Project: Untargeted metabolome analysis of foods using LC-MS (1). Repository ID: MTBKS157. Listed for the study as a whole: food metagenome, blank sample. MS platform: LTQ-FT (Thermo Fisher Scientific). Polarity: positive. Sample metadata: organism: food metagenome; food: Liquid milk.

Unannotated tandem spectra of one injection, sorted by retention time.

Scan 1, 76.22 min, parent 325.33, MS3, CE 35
Top (> 50 %): 307.343. High (20–50 %): 247.348. Mid (5–20 %): 95.059 183.147 184.983 197.127 211.160 289.207. Low (≤ 5 %): 128.410 139.045 151.052 154.780 159.164 161.011 168.822 169.427 193.560 195.095 212.974 237.178 251.466 279.185.

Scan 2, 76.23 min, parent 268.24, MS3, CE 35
Top (> 50 %): 212.114. Low (≤ 5 %): 149.307 195.919 252.190.

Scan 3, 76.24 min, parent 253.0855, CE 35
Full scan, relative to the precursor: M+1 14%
Top (> 50 %): 151.039. High (20–50 %): 128.861 217.216 225.161 235.246. Mid (5–20 %): 152.080 177.161 180.975 196.983 199.126 238.126 239.019 251.106. Low (≤ 5 %): 118.981 130.148 149.025 154.048 163.074 167.211 172.815 175.123 182.088 185.071 204.904 206.794 210.937 221.989 225.914.

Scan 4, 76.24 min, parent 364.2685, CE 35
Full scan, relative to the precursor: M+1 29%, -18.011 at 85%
Top (> 50 %): 346.222 347.203. High (20–50 %): 145.191 211.039 305.133 312.846. Mid (5–20 %): 130.860 135.119 136.966 141.021 149.157 191.180 194.830 205.956 234.970 237.932 241.054 320.185 322.935 328.655. Low (≤ 5 %): 133.114 181.203 205.076 294.940.

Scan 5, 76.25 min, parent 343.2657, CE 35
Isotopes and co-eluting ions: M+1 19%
Top (> 50 %): 325.264. Low (≤ 5 %): 294.066.

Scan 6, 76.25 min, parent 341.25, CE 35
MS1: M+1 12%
Top (> 50 %): 323.272. Low (≤ 5 %): 109.071 135.039 149.193 168.894 182.994 187.005 188.968 211.120 224.835 247.230 287.186 295.242 297.241 305.276.

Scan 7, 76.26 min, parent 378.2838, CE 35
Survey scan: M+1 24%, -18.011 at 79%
Top (> 50 %): 147.126 345.256 360.333 361.147. High (20–50 %): 121.098 155.185 248.221 342.311. Mid (5–20 %): 119.157 162.867 181.102 205.066 219.271 289.106 289.967 364.381.

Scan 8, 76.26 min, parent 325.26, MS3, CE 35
Top (> 50 %): 307.307. High (20–50 %): 247.332. Mid (5–20 %): 97.025 109.102 110.840 122.950 128.906 137.084 143.064 151.055 155.120 156.887 164.955 168.986 171.102 195.040 211.048 218.037 225.075 229.084 243.345 289.208. Low (≤ 5 %): 95.150 117.002 121.191 135.065 148.978 183.162 197.113 201.123 209.207 239.375 251.827 255.287 297.330 305.118.

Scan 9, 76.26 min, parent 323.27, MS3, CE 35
Top (> 50 %): 245.229 305.238. High (20–50 %): 135.116 157.226 168.975 177.465 181.245 183.219 190.951 247.138. Mid (5–20 %): 92.959 109.030 118.708 128.564 155.087 185.063 197.241 198.886 225.090 229.349 244.571 267.189 281.233 287.256 295.653. Low (≤ 5 %): 257.286.

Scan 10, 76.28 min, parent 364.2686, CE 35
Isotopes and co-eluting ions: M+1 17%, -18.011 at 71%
Top (> 50 %): 346.059. High (20–50 %): 155.104 305.216 347.155. Mid (5–20 %): 121.029 123.113 135.099 136.970 197.019 203.090 211.092 217.262 221.135 237.121 277.227 315.198 328.135. Low (≤ 5 %): 119.103 126.889 131.000 139.013 156.989 179.154 183.192 185.125 192.180 209.173 288.016 290.783 335.077 340.354.

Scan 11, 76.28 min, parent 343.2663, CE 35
Top (> 50 %): 325.292. Low (≤ 5 %): 243.073 277.095 301.219 307.351.

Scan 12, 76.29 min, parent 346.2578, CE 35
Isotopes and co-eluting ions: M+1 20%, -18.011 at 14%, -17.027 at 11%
Top (> 50 %): 275.205 310.189 328.259. High (20–50 %): 176.993 253.120 257.007 293.342 311.003 329.224. Mid (5–20 %): 109.030 125.009 141.107 152.820 159.033 161.161 163.206 185.003 197.043 207.159 221.281 267.316 297.136. Low (≤ 5 %): 110.949 131.128 134.958 147.058 194.059 201.161 217.214 219.203 233.103 236.784 243.135 281.284 288.331 290.135.

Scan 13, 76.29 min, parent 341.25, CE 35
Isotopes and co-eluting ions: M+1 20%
Top (> 50 %): 323.323. Low (≤ 5 %): 109.099 135.123 137.099 144.898 147.042 159.108 175.058 183.149 200.994 205.133 217.052 231.229 245.170 247.257 251.297 257.135 284.161 285.207 305.196.

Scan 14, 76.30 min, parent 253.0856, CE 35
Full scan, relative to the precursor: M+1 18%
Top (> 50 %): 151.073 152.130. High (20–50 %): 129.071 189.024 212.037 213.083 233.082 234.886 235.886 239.101 245.173. Mid (5–20 %): 115.903 133.054 154.066 155.147 170.953 177.124 207.177 225.229 226.044 226.748.

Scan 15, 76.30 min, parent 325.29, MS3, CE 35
Top (> 50 %): 307.260. High (20–50 %): 247.310. Mid (5–20 %): 95.064 109.244 135.225 162.993 169.154 173.110 182.778 184.945 195.126 197.241 208.974 269.160 279.261 283.167. Low (≤ 5 %): 97.137 100.964 106.975 121.286 128.791 143.065 144.980 150.957 155.035 170.900 175.218 177.040 181.156 193.418 207.240 210.843 219.309 225.234 229.406 237.334.

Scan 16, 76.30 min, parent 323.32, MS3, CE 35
Top (> 50 %): 134.962 161.304 183.088 241.374 305.487. High (20–50 %): 130.890 139.105 162.514 165.130 193.247 221.229 247.334 251.458 295.193. Mid (5–20 %): 170.961 195.129 281.090 287.173.

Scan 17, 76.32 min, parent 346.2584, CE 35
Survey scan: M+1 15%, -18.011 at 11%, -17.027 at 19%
Top (> 50 %): 328.243. High (20–50 %): 179.125 239.172 241.124 293.155 329.020. Mid (5–20 %): 130.906 139.021 167.156 172.967 195.067 206.816 211.181 221.109 225.270 244.790 251.253 257.056 267.318 279.262 287.224 288.332 295.171 310.110 310.985 312.203. Low (≤ 5 %): 149.091 193.203 214.140.

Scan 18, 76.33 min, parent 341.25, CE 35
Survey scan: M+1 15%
Top (> 50 %): 323.343. Mid (5–20 %): 247.291. Low (≤ 5 %): 109.121 121.067 143.059 157.035 161.052 172.912 184.976 193.127 217.270 225.135 231.110 295.314 299.073 300.065 305.201.

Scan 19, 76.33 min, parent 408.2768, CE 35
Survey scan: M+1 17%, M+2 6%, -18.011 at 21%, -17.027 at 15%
Top (> 50 %): 390.459. High (20–50 %): 281.104 293.046 341.384 358.822. Mid (5–20 %): 183.218 207.256 227.093 323.199 356.965 363.024 372.344 373.363 374.331. Low (≤ 5 %): 240.045 254.940 258.964 264.767 311.057 366.678 389.135.

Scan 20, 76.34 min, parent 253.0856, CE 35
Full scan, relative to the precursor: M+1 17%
Top (> 50 %): 151.047 191.991 217.270 236.279. High (20–50 %): 153.039 168.091 171.977 186.100 201.062 207.986 227.278. Mid (5–20 %): 218.216.

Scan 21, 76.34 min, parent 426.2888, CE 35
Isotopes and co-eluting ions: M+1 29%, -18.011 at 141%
Top (> 50 %): 408.245 409.162. High (20–50 %): 307.199 311.236 324.263 325.835. Mid (5–20 %): 362.886 368.029 411.283.

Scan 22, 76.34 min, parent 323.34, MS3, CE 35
Top (> 50 %): 305.155. High (20–50 %): 145.229 247.219. Mid (5–20 %): 92.936 108.933 123.130 124.975 133.021 169.397 182.791 183.393 188.853 196.955 199.128 219.409 269.627 295.449. Low (≤ 5 %): 181.232 201.271 235.442 263.223 267.309 281.370 287.322.

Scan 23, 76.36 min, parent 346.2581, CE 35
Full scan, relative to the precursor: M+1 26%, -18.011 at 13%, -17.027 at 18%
Top (> 50 %): 328.066. High (20–50 %): 209.156 223.267 275.172 279.305 296.879 311.293 327.317 328.928. Mid (5–20 %): 119.079 134.823 141.107 153.111 165.076 169.110 176.809 179.103 181.066 191.198 205.110 207.047 210.995 221.142 233.172 257.928 271.922 293.140 305.097 315.160. Low (≤ 5 %): 225.037 235.141 292.218 314.313.

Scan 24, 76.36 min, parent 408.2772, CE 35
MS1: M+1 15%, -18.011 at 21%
Top (> 50 %): 341.326 390.479. High (20–50 %): 323.083 337.265 373.078. Mid (5–20 %): 207.165 211.262 213.026 216.965 240.869 257.863 267.151 285.127 332.678 343.397 355.371 357.227 358.796 362.339. Low (≤ 5 %): 227.280.

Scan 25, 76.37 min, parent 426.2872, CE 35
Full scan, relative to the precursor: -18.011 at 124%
Top (> 50 %): 408.185. High (20–50 %): 229.216 271.169 356.936 389.989 390.924 409.207. Mid (5–20 %): 172.878 189.125 223.217 266.227 313.890 339.137 362.103 381.318 394.982.

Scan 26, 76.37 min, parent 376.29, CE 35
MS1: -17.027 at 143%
Top (> 50 %): 277.169 319.302. High (20–50 %): 304.301 320.212 327.211 341.149 344.383 346.313 357.387 359.007 361.398. Mid (5–20 %): 133.156 148.857 165.099 185.184 241.238 244.142 244.967 255.063 279.289 294.851 300.122 321.146 330.219 347.256 362.280. Low (≤ 5 %): 140.978 151.099 188.957 204.880 312.971 335.143 345.371.

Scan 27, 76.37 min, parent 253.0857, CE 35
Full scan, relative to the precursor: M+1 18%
Top (> 50 %): 151.128 234.910. High (20–50 %): 132.967 152.005 195.048 208.171 218.177 236.121 237.134. Mid (5–20 %): 107.063 127.946 129.080 142.897 155.020 160.896 168.177 182.029 183.199 197.030 212.153 217.055 225.228 226.104 238.260 239.195 241.737. Low (≤ 5 %): 89.109 104.934 117.077 162.070 185.136 213.245.

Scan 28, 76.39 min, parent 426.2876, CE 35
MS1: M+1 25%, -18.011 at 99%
Top (> 50 %): 366.410 407.805 408.497. High (20–50 %): 252.143 334.123 377.108 409.134. Mid (5–20 %): 280.914 359.351 390.437.

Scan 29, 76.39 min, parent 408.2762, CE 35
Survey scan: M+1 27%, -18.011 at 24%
Top (> 50 %): 367.312 390.939. High (20–50 %): 341.400 355.296 390.136. Mid (5–20 %): 253.295 283.024 323.281 391.770.

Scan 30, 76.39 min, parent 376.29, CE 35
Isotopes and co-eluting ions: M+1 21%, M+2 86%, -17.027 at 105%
Top (> 50 %): 319.168 358.900. High (20–50 %): 277.245 320.323 341.291 360.892. Mid (5–20 %): 291.297 309.386 327.254 344.330 346.366 348.318 359.767. Low (≤ 5 %): 167.857 180.931 186.091 198.032 237.198 237.944 239.303 243.262 249.029 254.044 264.294 273.057 279.919 295.223 302.118 304.224 321.013 324.756 335.053 335.699 340.270.
